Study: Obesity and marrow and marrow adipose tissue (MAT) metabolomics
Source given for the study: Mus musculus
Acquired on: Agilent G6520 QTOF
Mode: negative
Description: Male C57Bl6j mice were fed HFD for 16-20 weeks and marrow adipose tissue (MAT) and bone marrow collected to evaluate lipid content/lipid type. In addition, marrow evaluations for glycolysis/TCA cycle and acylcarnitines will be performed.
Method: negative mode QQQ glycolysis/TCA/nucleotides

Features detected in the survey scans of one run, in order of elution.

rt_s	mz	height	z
280	730.696	1.7e3	-
281	335.035	6.4e3	-
281	227.066	3.9e3	-
281	368.963	3.5e3	-
281	474.995	3.1e3	-
281	414.975	3.0e3	-
281	450.877	2.5e3	-
281	502.942	2.3e3	-
281	740.677	2.0e3	-
281	115.030	1.7e3	-
281	728.723	1.7e3	-
281	586.935	1.7e3	-
281	471.013	1.5e3	-
282	250.969	6.5e3	-
282	253.031	5.0e3	-
282	392.992	4.6e3	-
282	378.924	2.9e3	-
282	484.884	2.2e3	-
282	404.969	1.7e3	-
282	506.849	1.6e3	-
282	504.999	1.6e3	-
282	758.703	1.5e3	-
283	417.037	5.2e3	-
283	282.974	3.1e3	-
283	499.038	2.6e3	-
283	108.992	2.6e3	-
283	249.040	2.5e3	-
283	502.860	2.5e3	-
283	504.857	2.3e3	-
283	580.957	2.1e3	-
283	452.951	2.0e3	-
283	476.988	1.9e3	-
283	558.915	1.6e3	-
284	298.989	5.9e3	-
284	444.985	4.9e3	-
284	332.972	4.6e3	-
284	310.989	4.4e3	-
284	392.920	3.3e3	-
284	252.964	2.8e3	-
284	474.923	2.8e3	-
284	390.930	2.5e3	-
284	504.934	2.2e3	-
284	422.997	1.9e3	-
284	472.934	1.8e3	-
285	257.077	4.2e3	-
285	167.044	3.2e3	-
285	146.066	3.0e3	-
285	144.969	1.8e3	-
285	420.860	1.7e3	-
285	462.842	1.7e3	-
285	312.988	1.7e3	-
285	258.930	1.6e3	-
286	450.956	3.3e3	-
286	129.018	2.9e3	-
286	208.958	2.7e3	-
286	390.933	2.5e3	-
286	612.728	2.2e3	-
286	614.727	2.1e3	-
286	340.998	2.0e3	-
286	460.840	1.9e3	-
287	368.957	3.6e3	-
287	422.934	3.2e3	-
287	205.018	3.1e3	-
287	370.869	2.3e3	-
287	562.811	2.2e3	-
287	286.957	2.0e3	-
287	365.041	1.9e3	-
287	423.003	1.9e3	-
287	736.698	1.8e3	-
287	680.706	1.8e3	-
287	428.913	1.7e3	-
287	283.040	1.7e3	-
287	854.605	1.6e3	-
288	420.941	3.5e3	-
288	320.870	2.6e3	-
288	394.989	2.4e3	-
288	480.891	2.2e3	-
288	710.655	2.1e3	-
288	340.853	2.1e3	-
288	486.785	2.0e3	-
288	478.901	1.9e3	-
288	656.740	1.9e3	-
288	658.738	1.8e3	-
288	690.674	1.6e3	-
288	456.848	1.6e3	-
289	508.927	2.5e3	-
289	674.671	1.8e3	-
289	544.827	1.7e3	-
289	868.538	1.6e3	-
289	678.718	1.6e3	-
289	518.798	1.6e3	-
289	560.818	1.6e3	-
290	590.754	1.9e3	-
290	586.680	1.7e3	-
290	884.547	1.7e3	-
290	566.893	1.7e3	-
291	674.689	1.8e3	-
291	448.889	1.8e3	-
291	564.725	1.8e3	-
291	866.533	1.6e3	-
